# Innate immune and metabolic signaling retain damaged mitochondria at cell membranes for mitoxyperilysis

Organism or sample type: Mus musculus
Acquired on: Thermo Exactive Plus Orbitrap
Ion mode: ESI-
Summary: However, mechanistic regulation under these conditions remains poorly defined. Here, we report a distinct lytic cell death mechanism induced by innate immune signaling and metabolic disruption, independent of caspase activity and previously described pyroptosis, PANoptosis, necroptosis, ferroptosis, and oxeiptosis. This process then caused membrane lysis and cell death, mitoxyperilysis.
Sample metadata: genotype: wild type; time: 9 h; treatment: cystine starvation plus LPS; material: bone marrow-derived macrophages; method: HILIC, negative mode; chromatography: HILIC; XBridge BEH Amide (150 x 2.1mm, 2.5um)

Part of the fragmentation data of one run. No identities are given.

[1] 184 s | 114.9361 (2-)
m/z 114.9361:100.0 97.9312:8.1 71.0498:0.7 71.0133:2.0 68.9952:0.8

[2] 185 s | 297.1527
m/z 297.1529:100.0 183.0120:4.7

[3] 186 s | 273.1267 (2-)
m/z 450.2977:7.6 449.2943:34.6 393.2671:1.7 338.1662:1.9 273.1270:64.6 255.1235:3.0 183.1390:3.3 152.9865:1.7 96.9600:100.0

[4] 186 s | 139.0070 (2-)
m/z 150.1349:1.3 148.9647:1.4 139.0071:94.9 124.9865:1.2 110.6193:1.2 107.4360:1.6 96.9600:100.0 83.1476:1.2 82.7763:1.1 79.9570:1.5 71.9434:1.2 70.8921:1.3 63.4445:1.1 59.0455:1.1 59.0132:3.3 56.6325:1.2 56.5167:1.0 53.4061:1.2 52.9755:1.1 52.5837:1.1

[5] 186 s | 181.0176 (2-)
m/z 181.0177:100.0 151.0070:21.8 148.9914:11.7 136.9666:1.7 122.9755:2.5 119.3602:1.6 96.9600:39.8 93.3940:1.5 92.9769:3.0 80.9648:3.3 79.9570:19.8 79.5786:1.7 76.9289:1.4 74.1153:1.5 71.1066:1.5 70.3449:1.3 63.0163:1.3

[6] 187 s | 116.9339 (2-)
m/z 99.9257:100.0

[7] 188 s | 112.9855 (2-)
m/z 112.9856:8.9 68.9953:100.0

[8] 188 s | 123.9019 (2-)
m/z 123.9020:100.0 113.2392:0.5 79.9570:0.6

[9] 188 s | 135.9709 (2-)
m/z 152.0948:1.0 149.1941:0.9 138.0119:1.1 135.9710:100.0 124.7761:0.9 111.7059:0.8 109.9420:18.2 105.9604:2.0 98.0915:0.8 95.5461:1.0 93.1335:0.8 85.9492:0.8 85.5929:1.0 80.9648:4.7 61.6796:0.7 60.0873:0.6 59.8757:0.7 58.1743:0.8 57.6406:0.7 53.6034:1.0

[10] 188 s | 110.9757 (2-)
m/z 110.9757:100.0 95.9522:1.5 95.9345:0.9 80.9648:1.0 79.9570:9.6

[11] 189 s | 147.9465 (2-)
m/z 147.9466:5.2 103.9567:100.0 90.3274:1.0

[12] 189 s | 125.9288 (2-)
m/z 129.4325:1.0 125.9288:100.0 113.0320:1.2 109.6956:1.2 85.9606:1.1 74.6453:1.0 67.3326:1.2 66.8753:1.0 54.0605:0.8

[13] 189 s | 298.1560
m/z 298.1562:100.0 265.2809:1.0 251.1170:1.1 183.0122:1.0 176.0399:1.1 164.0921:1.0 77.9671:0.9 52.9249:0.8

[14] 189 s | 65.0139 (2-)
m/z 65.0140:100.0 64.0061:3.6

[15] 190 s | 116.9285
m/z 116.9285:100.0 99.9258:10.4

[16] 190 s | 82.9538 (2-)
m/z 82.9539:100.0 66.9587:4.0

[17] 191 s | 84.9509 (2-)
m/z 84.9510:100.0 68.9558:4.0

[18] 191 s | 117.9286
m/z 117.9287:100.0 100.9259:10.4

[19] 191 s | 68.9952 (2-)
m/z 68.9953:100.0 58.5936:1.4 57.3714:1.3

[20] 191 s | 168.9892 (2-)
m/z 181.5163:5.1 168.9894:100.0 165.7859:5.4 144.3245:5.5 132.5981:5.4 128.1262:5.8 111.9133:5.0 96.9600:7.8 96.4777:5.1 96.0149:5.1 89.8372:4.9 81.0343:9.0 76.4322:4.5 55.8156:4.4 53.3408:5.0 51.0886:4.2

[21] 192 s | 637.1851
m/z 307.0976:100.0 250.0636:17.4 161.0245:55.8 57.0340:3.0

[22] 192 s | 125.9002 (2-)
m/z 125.8999:100.0 120.2620:0.6 116.9983:0.6 116.4584:0.6 113.7946:0.7 92.3587:0.7 71.9391:0.6 69.7524:0.6 67.4570:0.6 66.1743:0.6 65.6815:0.5 58.1300:0.5

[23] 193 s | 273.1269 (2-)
m/z 450.2991:6.7 449.2943:40.5 419.5227:1.0 413.7393:1.1 326.2503:1.1 321.1748:1.1 286.8096:1.1 273.1270:56.2 255.1237:4.7 201.2820:1.0 194.2927:1.1 183.1394:1.8 152.9859:1.1 96.9600:100.0

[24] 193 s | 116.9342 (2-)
m/z 99.9258:100.0

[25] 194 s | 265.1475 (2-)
m/z 272.6700:1.5 265.1478:100.0 246.5185:1.2 197.3968:1.1 194.3947:1.1 167.0096:1.1 159.8443:1.3 146.7400:1.3 136.1886:1.2 132.5852:1.1 116.7168:1.0 112.6313:1.2 107.1161:1.1 99.0450:1.1 96.9600:39.8 86.9395:1.0 77.5710:1.0 65.2587:1.1 63.4997:1.0 60.3464:0.9 59.4519:1.0 57.2825:1.1

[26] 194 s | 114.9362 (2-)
m/z 114.9361:100.0 100.1335:0.5 97.9313:5.7 71.0134:1.8

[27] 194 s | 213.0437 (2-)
m/z 222.6524:1.6 213.0439:100.0 198.2381:1.4 192.9563:1.5 185.0375:5.0 184.0309:1.2 181.0185:1.6 179.3441:1.1 177.3227:1.2 174.4123:1.7 163.8987:1.4 159.0364:1.6 153.8507:1.3 123.5969:1.2 114.9363:3.0 112.3704:1.6 96.9599:18.5 92.5578:1.3 85.9337:1.4 72.9630:1.3 68.6854:1.2 58.3401:1.1

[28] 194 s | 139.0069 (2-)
m/z 156.7293:2.3 143.6912:2.0 139.0071:82.1 134.5454:1.9 123.0578:1.9 96.9600:100.0 74.4265:1.7 68.8504:1.9 59.0132:11.0 57.6206:1.9 51.9057:1.6 51.1397:1.6

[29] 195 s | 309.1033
m/z 309.1036:100.0 265.1127:0.8 252.0694:72.2 251.0668:21.6 250.0634:9.0 225.0828:3.2 224.0798:1.0 163.0292:40.8 162.0278:62.3 161.0244:44.2 118.0380:1.6 117.0345:1.6 96.9602:0.9 59.0382:1.9 58.0373:5.0 57.0340:17.2

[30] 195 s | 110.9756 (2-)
m/z 110.9757:100.0 95.9522:2.5 80.9649:1.4 79.9570:9.1

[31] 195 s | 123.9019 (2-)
m/z 123.9343:2.2 123.9020:100.0

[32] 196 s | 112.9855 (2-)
m/z 125.4590:1.7 116.1393:1.4 97.9479:3.4 94.4537:1.3 81.9529:23.3 68.9953:100.0 65.2280:1.3 56.3073:1.5

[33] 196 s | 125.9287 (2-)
m/z 125.9289:100.0 120.0239:1.0 97.9778:1.0 92.9815:1.1 78.0441:1.0 74.9471:0.9 69.1660:1.1 68.7435:0.9 61.0270:1.0 58.0404:1.0 56.8393:1.0

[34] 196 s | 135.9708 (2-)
m/z 135.9710:100.0 126.1260:0.8 109.9419:18.1 105.9602:1.1 91.3946:0.9 91.0842:0.9 90.5288:0.8 81.1551:0.9 80.9649:4.6 78.8357:0.8 72.7706:0.7 63.2522:0.7 61.7624:0.6 58.8207:0.9 58.6267:0.7 56.6921:0.7 56.1728:0.7 55.0393:0.8 50.1872:0.7

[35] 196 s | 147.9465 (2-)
m/z 161.0409:1.3 147.9465:7.8 144.6888:1.2 143.5854:1.1 122.9855:1.2 117.7141:1.1 103.9566:100.0 100.8497:1.2 85.6107:1.0 59.0132:1.2

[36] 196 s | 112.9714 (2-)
m/z 112.9715:100.0 97.9564:0.6 97.9479:2.2 97.9304:0.5 82.9607:0.5 81.9529:7.7 68.9953:22.9

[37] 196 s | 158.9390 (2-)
m/z 158.9391:37.9 132.6259:1.8 123.9020:60.0 116.9285:100.0 114.9492:47.7 114.9197:3.6 110.8746:1.7 107.8933:1.9 106.9978:1.7 99.9257:12.0 84.9385:1.9 84.4804:1.7 83.5452:1.6 83.2375:1.4 76.3253:1.6 73.5353:1.7 65.9646:1.5 63.9079:1.3 59.0131:1.9 51.2459:1.4

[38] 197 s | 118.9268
m/z 118.9268:100.0 101.9301:1.7 101.9241:8.7

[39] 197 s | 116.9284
m/z 116.9285:100.0 99.9257:11.3

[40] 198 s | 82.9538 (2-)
m/z 82.9538:100.0 66.9587:4.0

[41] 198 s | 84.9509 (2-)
m/z 84.9509:100.0 68.9558:3.1

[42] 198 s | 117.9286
m/z 117.9287:100.0 100.9259:9.5

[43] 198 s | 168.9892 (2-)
m/z 168.9893:100.0 143.2016:3.7 134.8654:4.4 130.2210:3.3 128.9839:3.5 94.0066:3.5 93.3032:3.3 82.4735:3.7 75.0966:2.9 58.9885:3.0 51.5132:2.8 51.5069:2.8

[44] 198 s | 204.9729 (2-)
m/z 212.7554:1.3 204.9731:100.0 186.8051:1.2 176.4867:1.2 141.0112:5.2 127.5278:1.1 121.9757:1.3 120.2507:1.2 101.5377:1.2 89.4091:1.1 75.2917:1.0 66.7658:0.9 60.6610:1.1 60.4858:1.0 54.3048:1.1 53.1796:0.8

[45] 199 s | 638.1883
m/z 634.0634:4.0 308.1007:92.0 307.0974:100.0 251.0670:12.2 250.0631:20.6 196.0800:3.1 162.0280:18.8 161.0245:72.1 81.0614:2.7 65.0896:2.6 58.0161:2.4 57.0340:5.2

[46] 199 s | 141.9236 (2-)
m/z 164.7000:2.4 164.4407:2.4 148.3498:2.2 141.9238:30.1 136.4730:2.4 136.1358:2.1 119.8033:2.4 110.9446:2.4 109.9339:61.8 99.9258:100.0 88.1196:2.1 86.5994:2.2 66.7661:1.8 63.1206:1.9 60.0166:3.3 59.0131:3.6 56.0060:1.9 55.1103:1.8 53.7499:2.2

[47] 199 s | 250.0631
m/z 250.0634:100.0 162.1980:6.5 57.0564:5.5

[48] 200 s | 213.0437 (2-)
m/z 213.0439:100.0 185.0377:4.6 170.1134:1.0 157.3574:1.0 149.0612:1.5 144.9738:1.1 140.9160:0.9 133.2652:1.1 126.2100:0.9 122.2892:1.0 120.5857:0.9 116.6940:0.9 114.9363:2.2 99.8890:0.9 99.6178:0.9 98.4098:0.9 96.9600:30.6 86.1508:1.0 85.2044:0.9 79.9571:1.0 72.9414:0.9 61.7101:1.0

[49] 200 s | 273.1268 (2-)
m/z 540.6737:1.7 450.2979:7.0 449.2941:36.5 315.5874:1.5 310.4093:1.5 286.8226:1.7 285.4162:1.7 273.1268:57.6 258.9100:1.5 255.1231:3.1 206.5731:1.6 183.1388:3.6 175.6882:1.6 145.7353:1.6 97.0657:2.0 96.9600:100.0 80.6797:1.6 79.5049:1.3 76.0581:1.3 74.4021:1.3 68.1638:1.6 50.3297:1.2

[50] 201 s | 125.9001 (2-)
m/z 141.1742:0.7 137.5193:0.6 128.8390:0.6 125.8998:100.0 109.7364:0.6 95.3280:0.6 84.6791:0.6 70.1090:0.6 65.9850:0.6 65.9296:0.6 63.6416:0.8 59.7225:0.6 52.7165:0.6 50.4748:0.6

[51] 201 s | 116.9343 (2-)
m/z 99.9257:100.0

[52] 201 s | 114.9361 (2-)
m/z 114.9361:100.0 97.9312:6.7 89.3080:0.5 71.0134:6.3

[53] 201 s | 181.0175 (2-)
m/z 190.5748:3.8 181.0177:100.0 163.0222:3.4 162.9290:3.3 151.0070:16.5 148.9914:6.8 114.0539:2.8 111.2844:3.3 104.8106:3.1 102.0319:3.5 96.9600:42.0 96.2671:3.3 94.6586:3.1 94.4041:2.8 92.9771:4.0 91.1289:3.3 80.8592:2.9 79.9570:16.6 76.5105:2.8 73.5089:2.9 65.7252:3.0 59.0131:3.1

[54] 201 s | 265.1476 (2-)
m/z 265.1477:100.0 256.2117:1.4 255.2240:1.9 230.5584:1.7 163.2761:1.4 158.2038:1.5 134.5980:1.5 127.2608:1.4 114.9420:1.4 96.9600:34.1 94.1583:1.2 85.6211:1.4 84.6644:1.2 79.9570:2.4 78.6004:1.2 76.3871:1.2 75.2099:1.2 65.2770:1.3 59.3693:1.4 59.0132:3.1 55.3283:1.0

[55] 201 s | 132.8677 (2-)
m/z 139.3265:1.9 132.8678:100.0 129.2149:1.8 116.6484:1.8 109.6916:1.7 109.5913:1.9 104.6725:1.7 88.4136:1.7 79.7488:1.6 76.1829:1.9 75.6835:1.6 71.1568:1.7 52.6025:1.5 50.3982:1.5

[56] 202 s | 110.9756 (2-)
m/z 110.9757:100.0 95.9522:2.6 80.9649:1.4 79.9570:9.4

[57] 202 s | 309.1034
m/z 309.1036:100.0 252.0694:67.4 251.0669:21.8 250.0635:9.2 225.0822:1.7 224.0799:0.7 223.0765:0.7 163.0292:44.2 162.0278:67.2 161.0244:44.1 118.0379:2.2 117.0345:1.8 96.9599:0.8 59.0383:2.6 58.0373:6.3 57.0340:18.9

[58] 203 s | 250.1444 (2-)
m/z 250.1447:100.0 250.0634:1.4

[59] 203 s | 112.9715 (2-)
m/z 112.9715:100.0 97.9480:1.8 82.9607:0.7 81.9612:1.3 81.9528:9.8 68.9953:6.3

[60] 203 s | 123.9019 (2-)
m/z 124.0073:0.7 123.9342:2.6 123.9020:100.0
